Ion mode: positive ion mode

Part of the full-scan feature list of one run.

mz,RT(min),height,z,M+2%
146.164,0.69,2.2e2,-,-
125.987,0.71,1.7e2,-,-
151.035,0.71,1.4e2,-,-
110.001,0.72,7.6e2,-,-
223.987,0.72,3.4e2,-,-
111.010,0.72,2.8e2,-,-
200.971,0.72,2.6e2,-,-
182.962,0.72,2.3e2,-,-
214.912,0.72,2.1e2,1,-
128.020,0.72,1.8e2,-,-
114.988,0.72,1.5e2,-,-
263.930,0.72,1.4e2,1,71
225.986,0.72,1.4e2,1,-
112.007,0.73,2.6e2,-,-
131.128,0.74,2.7e2,-,-
114.102,0.74,2.3e2,-,-
320.862,0.76,6.6e2,-,-
290.840,0.79,3.3e3,-,-
292.842,0.79,1.2e3,-,-
716.587,0.79,9.1e2,-,-
632.631,0.79,8.6e2,-,-
380.756,0.79,7.6e2,-,-
718.586,0.79,6.7e2,-,-
800.545,0.79,6.5e2,-,-
634.629,0.79,5.7e2,-,-
464.715,0.79,5.6e2,-,-
548.673,0.79,5.5e2,-,-
886.503,0.79,4.6e2,-,-
806.509,0.79,3.6e2,-,-
382.756,0.79,3.5e2,-,-
968.465,0.79,3.4e2,-,-
1138.379,0.79,3.3e2,-,-
466.714,0.79,2.7e2,-,-
374.801,0.79,2.5e2,-,-
720.584,0.79,2.3e2,-,-
804.539,0.79,2.3e2,-,-
724.548,0.79,2.0e2,-,-
291.849,0.79,1.6e2,-,-
206.877,0.79,1.9e3,-,-
542.714,0.79,1.9e3,1,55
458.756,0.79,1.4e3,-,-
122.922,0.79,1.1e3,-,-
251.028,0.79,7.3e2,-,-
460.755,0.79,7.1e2,-,-
208.884,0.79,7.0e2,-,-
626.671,0.79,4.1e2,-,-
710.630,0.79,3.9e2,-,-
794.585,0.79,3.2e2,-,-
796.587,0.79,3.1e2,-,-
880.548,0.79,2.9e2,-,-
124.924,0.79,2.7e2,-,-
712.629,0.79,2.7e2,-,-
546.714,0.79,2.6e2,-,-
214.843,0.79,2.5e2,-,-
628.674,0.79,2.2e2,-,-
294.842,0.79,1.6e2,-,-
462.757,0.79,1.5e2,-,-
418.943,0.80,5.1e2,-,-
208.971,0.81,7.8e2,-,-
112.895,0.81,2.8e2,-,-
213.072,0.82,6.9e2,-,-
185.031,0.83,1.4e3,-,-
176.122,0.83,2.5e2,-,-
222.028,0.83,2.5e2,-,-
399.135,0.83,1.4e2,-,-
258.106,0.84,4.2e2,-,-
184.073,0.84,2.2e2,-,-
104.356,0.84,1.5e2,-,-
147.074,0.85,5.3e2,-,-
148.058,0.86,4.3e2,-,-
219.025,0.87,1.4e2,-,-
564.196,0.89,2.1e2,1,-
456.111,0.89,1.9e2,-,-
455.101,0.90,1.0e3,-,-
175.116,0.90,2.0e2,-,-
457.106,0.90,1.5e2,-,-
353.076,0.91,3.0e2,-,-
532.205,0.91,1.8e2,-,-
116.384,0.92,5.9e2,-,-
263.013,0.92,3.3e2,-,-
458.172,0.93,1.1e3,1,-
382.073,0.93,5.8e2,-,-
723.169,0.93,4.8e2,-,-
130.050,0.93,2.1e2,-,-
739.131,0.93,1.9e2,1,-
383.071,0.94,4.1e2,-,-
490.165,0.94,2.8e2,-,-
885.216,0.94,2.2e2,1,-
543.113,0.95,1.5e3,1,14
325.105,0.95,4.9e2,1,-
382.071,0.95,4.9e2,-,-
748.234,0.95,3.2e2,-,-
127.039,0.95,2.5e2,-,-
163.059,0.95,2.3e2,-,-
652.210,0.95,2.2e2,1,-
1047.261,0.95,2.0e2,-,-
145.050,0.95,1.9e2,-,-
664.096,0.96,3.2e2,1,-
130.084,1.02,3.1e2,1,-
118.085,1.28,2.0e2,1,-
141.959,1.38,1.5e2,-,-
308.077,1.42,1.7e3,-,-
309.089,1.42,3.8e2,-,-
179.048,1.42,2.0e2,-,-
310.084,1.45,1.9e2,-,-
333.998,1.53,1.9e2,1,15
318.035,1.55,2.6e2,-,-
1052.032,1.57,1.9e2,1,50
118.029,1.58,1.0e3,1,-
360.034,1.58,2.8e2,1,-
287.965,1.60,1.6e2,1,-
280.080,1.61,7.5e2,1,8
639.098,1.61,4.7e2,1,19
693.014,1.62,1.7e2,-,-
332.991,1.66,2.2e2,-,-
332.125,1.83,2.8e2,-,-
613.138,1.87,1.6e3,1,16
307.067,1.87,1.3e3,-,-
307.576,1.87,5.1e2,1,-
355.066,1.87,2.8e2,-,-
666.049,1.87,1.4e2,1,-
484.103,1.88,6.2e2,1,14
308.079,1.88,4.4e2,-,-
538.113,1.88,2.0e2,-,-
130.049,1.88,1.7e2,1,-
298.560,1.88,1.4e2,2,-
182.079,1.89,2.4e2,1,-
165.054,1.89,1.4e2,-,-
141.959,1.94,1.6e2,-,-
132.100,1.97,3.2e2,-,-
121.063,2.00,2.4e2,1,-
147.046,2.04,3.4e2,-,-
132.099,2.05,3.7e2,1,-
180.087,2.17,1.7e2,-,-
124.039,2.19,1.9e2,-,-
113.964,2.21,1.5e2,-,-
538.109,2.30,3.1e2,-,-
226.066,2.39,6.2e2,-,-
209.042,2.39,1.9e2,-,-
210.072,2.42,5.6e2,-,-
164.069,2.42,2.0e2,-,-
120.078,2.56,4.1e2,1,-
166.083,2.57,5.1e2,-,-
384.105,2.64,2.1e2,-,-
220.116,2.70,2.0e2,-,-
125.022,2.74,2.8e2,1,-
192.140,2.89,2.9e2,1,-
392.139,3.11,2.3e2,-,-
191.032,3.20,2.0e2,-,-
193.048,3.20,1.7e2,-,-
188.068,3.22,3.4e2,1,-
907.242,3.33,4.2e2,1,-
548.021,3.33,2.9e2,1,29
502.974,3.33,1.7e2,1,-
414.146,3.34,2.2e3,-,-
207.054,3.34,8.9e2,-,-
862.193,3.34,7.9e2,1,25
202.121,3.34,6.9e2,1,8
415.156,3.34,5.6e2,-,-
416.151,3.34,3.8e2,-,-
253.109,3.34,3.6e2,-,-
130.063,3.34,3.1e2,-,-
381.132,3.34,2.9e2,-,-
254.103,3.34,2.9e2,-,-
184.115,3.34,2.1e2,-,-
208.063,3.34,1.6e2,-,-
817.144,3.34,1.4e2,-,-
369.103,3.35,5.1e2,1,-
193.048,3.37,1.6e2,-,-
207.062,3.42,3.5e2,1,-
249.083,3.48,1.6e2,-,-
369.109,3.53,1.5e2,-,-
369.109,3.68,2.1e2,1,-
407.093,3.70,1.4e2,-,-
741.196,3.73,1.1e3,1,9
595.146,3.73,2.6e2,1,-
364.116,3.74,1.5e2,-,-
226.076,3.81,2.2e2,-,-
398.175,3.81,1.6e2,-,-
225.069,3.82,1.3e3,-,-
664.084,3.82,4.3e2,-,-
635.133,3.82,3.9e2,1,-
208.070,3.82,3.8e2,-,-
790.245,3.82,3.2e2,1,-
827.137,3.82,3.2e2,1,21
404.145,3.82,3.0e2,1,-
386.111,3.82,2.9e2,-,-
795.203,3.82,2.9e2,-,-
441.034,3.82,2.7e2,1,-
387.118,3.82,2.3e2,-,-
411.077,3.82,2.0e2,1,10
826.129,3.82,1.9e2,-,-
800.174,3.82,1.8e2,-,-
607.622,3.82,1.7e2,2,-
487.039,3.82,1.7e2,-,-
440.027,3.83,3.5e2,-,-
665.091,3.83,3.1e2,-,-
224.065,3.83,1.9e2,-,-
409.103,3.83,1.6e2,-,-
919.085,3.85,2.3e2,1,-
399.111,3.86,8.5e2,1,-
237.065,3.86,6.9e2,1,8
532.982,3.86,2.2e2,-,-
160.074,3.86,4.0e2,-,-
193.124,3.91,2.0e2,-,-
611.141,3.96,3.3e2,1,-
207.060,3.97,6.4e2,-,-
404.144,3.97,5.1e2,-,-
225.072,3.97,4.0e2,-,-
440.027,3.97,2.3e2,-,-
441.032,3.97,1.7e2,-,-
207.136,4.01,2.2e2,-,-
1343.301,4.15,1.8e3,1,29
326.057,4.17,1.8e2,-,-
193.046,4.18,4.3e2,-,-
325.048,4.18,2.7e2,-,-
595.144,4.24,1.8e3,1,9
433.100,4.24,2.5e2,1,-
340.153,4.26,1.8e2,-,-
236.180,4.34,4.1e2,1,-
575.158,4.35,1.8e2,1,12
402.114,4.43,1.5e2,1,-
240.066,4.44,1.9e2,-,-
118.031,4.44,1.8e2,-,-
402.110,4.44,1.6e2,-,-
399.111,4.45,3.9e2,1,12
237.066,4.45,3.8e2,1,11
160.074,4.45,3.6e2,1,-
207.135,4.55,1.4e2,-,-
579.150,4.59,1.4e3,1,10
433.099,4.59,8.0e2,1,-
306.089,4.74,1.5e2,1,-
225.074,4.86,3.9e2,-,-
1075.121,4.87,1.4e3,1,31
340.069,4.87,9.1e2,-,-
1415.189,4.87,8.6e2,1,36
208.070,4.87,7.0e2,1,-
207.410,4.87,5.8e2,-,-
207.479,4.87,4.6e2,-,-
1074.116,4.87,3.9e2,-,-
681.138,4.87,3.1e2,1,15
1385.230,4.87,2.5e2,1,31
700.126,4.87,1.8e2,-,-
647.101,4.88,2.1e3,1,12
207.046,4.88,1.7e3,-,-
341.076,4.88,6.7e2,1,-
698.166,4.88,6.5e2,1,-
323.068,4.88,6.4e2,1,-
1045.163,4.88,6.3e2,1,18
358.105,4.88,4.7e2,1,-
175.037,4.88,3.6e2,1,-
703.121,4.88,3.3e2,1,-
679.123,4.88,2.8e2,1,-
517.119,4.88,2.6e2,1,-
633.087,4.88,2.2e2,-,-
987.164,4.88,2.0e2,1,23
207.287,4.88,1.6e2,-,-
1414.184,4.88,1.6e2,-,-
545.106,4.88,1.5e2,1,-
325.050,4.89,3.0e2,-,-
383.101,4.89,1.6e2,-,-
392.037,4.89,1.5e2,-,-
513.080,4.89,1.5e2,1,-
813.121,4.90,1.6e2,-,-
239.089,4.90,2.0e2,-,-
436.169,4.91,3.1e2,1,-
441.125,4.91,1.9e2,-,-
561.141,4.94,3.0e2,1,-
207.052,4.96,1.5e3,-,-
735.057,4.96,9.9e2,1,24
358.104,4.96,7.3e2,-,-
705.099,4.96,4.3e2,1,13
734.052,4.96,4.1e2,-,-
435.013,4.96,3.8e2,-,-
363.061,4.96,2.0e2,-,-
379.033,4.96,1.8e2,-,-
365.038,4.96,1.7e2,1,-
339.066,4.96,1.5e2,-,-
394.995,4.96,3.2e2,1,27
325.046,4.96,2.7e2,-,-
436.014,4.96,2.2e2,-,-
719.073,4.96,1.5e2,-,-
1202.349,5.40,1.7e2,1,26
575.154,5.41,1.3e3,1,9
592.156,5.41,1.6e2,1,-
202.122,5.68,4.9e2,-,-
369.108,5.72,3.6e2,1,-
532.026,5.88,2.5e2,1,58
236.108,5.89,9.9e2,1,10
398.155,5.89,6.4e2,1,14
451.064,5.89,4.0e2,1,15
875.249,5.89,1.8e2,1,34
138.126,5.89,1.9e2,1,-
399.157,5.89,1.5e2,-,-
202.126,5.90,1.5e2,-,-
543.189,6.32,1.6e2,1,-
158.961,7.21,2.9e2,-,-
387.168,8.93,1.4e3,1,7
404.198,8.93,2.8e2,1,-
790.353,8.93,1.7e2,1,16
105.070,8.93,1.6e2,1,-
418.212,8.94,2.9e2,-,-
658.488,14.11,1.5e2,1,-
614.464,14.12,1.4e2,-,-
452.403,14.82,1.5e2,1,-
466.422,14.87,1.6e2,1,-
270.274,14.89,1.4e2,-,-
466.426,14.91,1.4e2,1,-
282.274,14.95,2.0e2,-,-
466.423,15.08,1.7e2,-,-
518.454,15.15,1.5e2,-,-
468.434,15.17,2.1e2,-,-
496.466,15.19,2.3e2,-,-
141.984,15.20,1.5e2,-,-
140.996,15.20,1.4e2,-,-
111.015,15.20,9.6e2,-,-
518.460,15.21,1.7e2,-,-
570.461,15.21,1.6e2,-,-
139.988,15.24,3.1e2,-,-
452.399,15.24,1.5e2,-,-
100.508,15.25,3.0e2,-,-
614.481,15.25,1.7e2,-,-
182.963,15.25,1.6e2,-,-
482.450,15.25,2.4e2,1,-
111.521,15.25,2.0e2,-,-
243.882,15.25,1.4e2,-,-
112.015,15.26,5.8e2,-,-
440.372,15.26,1.6e2,-,-
482.444,15.31,2.5e2,-,-
480.438,15.31,2.4e2,1,-
614.494,15.31,1.6e2,-,-
492.441,15.33,1.9e2,-,-
562.515,15.33,1.8e2,-,-
478.426,15.33,1.5e2,-,-
482.452,15.36,2.7e2,-,-
143.961,15.36,1.9e2,-,-
141.982,15.36,1.6e2,-,-
186.979,15.36,1.4e2,-,-
580.560,15.36,1.4e2,-,-
570.456,15.36,1.6e2,-,-
466.420,15.38,1.6e2,-,-
504.441,15.39,1.5e2,-,-
528.409,15.41,1.7e2,-,-
478.427,15.41,1.6e2,-,-
504.437,15.41,1.5e2,-,-
614.499,15.42,1.8e2,-,-
452.405,15.43,1.5e2,-,-
494.455,15.44,2.7e2,1,-
484.471,15.44,1.5e2,-,-
496.468,15.46,2.8e2,-,-
454.397,15.47,1.9e2,-,-
518.452,15.47,1.8e2,-,-
540.530,15.47,1.6e2,-,-
521.472,15.48,1.5e2,-,-
184.985,15.51,2.9e2,-,-
572.478,15.51,2.0e2,-,-
504.439,15.51,1.5e2,-,-
484.473,15.53,1.5e2,-,-
508.471,15.55,2.9e2,-,-
506.456,15.55,2.5e2,-,-
570.459,15.56,1.7e2,-,-
512.500,15.59,1.9e2,-,-
592.558,15.59,1.7e2,-,-
496.467,15.61,2.6e2,-,-
528.407,15.63,1.7e2,-,-
526.519,15.65,1.9e2,-,-
570.463,15.65,1.7e2,1,-
440.349,15.65,1.5e2,-,-
338.336,15.65,1.4e2,-,-
509.471,15.66,1.6e2,-,-
498.486,15.68,1.7e2,-,-
546.485,15.71,2.2e2,-,-
507.452,15.71,1.4e2,-,-
510.484,15.72,3.0e2,-,-
558.484,15.74,1.6e2,-,-
520.470,15.75,2.5e2,-,-
534.484,15.75,2.9e2,-,-
574.513,15.75,2.2e2,1,-
550.516,15.76,3.4e2,1,-
532.469,15.76,2.0e2,-,-
440.355,15.76,1.7e2,-,-
549.502,15.76,1.7e2,-,-
526.515,15.77,2.2e2,-,-
570.456,15.77,2.0e2,1,-
586.512,15.77,1.8e2,-,-
553.531,15.77,1.5e2,-,-
523.485,15.78,1.6e2,-,-
538.515,15.79,3.2e2,-,-
548.500,15.79,3.1e2,-,-
562.515,15.79,3.0e2,-,-
395.210,15.79,1.8e2,1,55
556.450,15.79,1.6e2,-,-
536.500,15.80,3.2e2,1,-
526.517,15.80,1.9e2,-,-
408.919,15.80,1.5e2,-,-
524.500,15.81,3.2e2,-,-
604.557,15.81,2.1e2,-,-
594.576,15.81,1.9e2,-,-
535.484,15.81,1.6e2,-,-
531.409,15.82,2.1e2,-,-
